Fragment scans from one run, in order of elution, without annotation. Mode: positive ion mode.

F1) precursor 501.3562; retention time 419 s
m/z 104.1074 intensidad 15
m/z 152.0712 intensidad 7
m/z 327.2873 intensidad 7
m/z 345.1344 intensidad 7
m/z 443.2565 intensidad 16
m/z 501.3563 intensidad 100

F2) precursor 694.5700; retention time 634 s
m/z 59.0495 intensidad 29
m/z 59.9604 intensidad 6
m/z 87.0443 intensidad 7
m/z 568.6195 intensidad 8
m/z 694.5684 intensidad 100

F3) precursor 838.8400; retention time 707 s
m/z 90.9767 intensidad 40
m/z 158.9643 intensidad 55
m/z 184.0731 intensidad 6
m/z 226.9518 intensidad 100
m/z 294.9395 intensidad 4
m/z 362.9269 intensidad 17
m/z 430.9146 intensidad 10

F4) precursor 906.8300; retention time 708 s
m/z 90.9767 intensidad 48
m/z 158.9644 intensidad 56
m/z 226.9519 intensidad 100
m/z 362.9263 intensidad 17
m/z 430.9149 intensidad 11

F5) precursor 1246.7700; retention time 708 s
m/z 61.0692 intensidad 4
m/z 90.9768 intensidad 40
m/z 127.0777 intensidad 5
m/z 158.9644 intensidad 50
m/z 177.0249 intensidad 6
m/z 194.0414 intensidad 4
m/z 226.9520 intensidad 100
m/z 242.7569 intensidad 6
m/z 303.2899 intensidad 5
m/z 362.9232 intensidad 5
m/z 423.1088 intensidad 5
m/z 430.9197 intensidad 7
m/z 444.0392 intensidad 7
m/z 451.0114 intensidad 5
m/z 663.7557 intensidad 6
m/z 775.6940 intensidad 7
m/z 818.3468 intensidad 6

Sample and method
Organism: Mus musculus
Mass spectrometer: Q Exactive
Study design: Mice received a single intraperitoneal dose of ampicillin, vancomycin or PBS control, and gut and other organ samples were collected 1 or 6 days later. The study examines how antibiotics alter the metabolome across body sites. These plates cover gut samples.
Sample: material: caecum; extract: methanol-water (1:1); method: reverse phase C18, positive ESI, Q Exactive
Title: ABX 3D Mouse Plates 1-16
MassIVE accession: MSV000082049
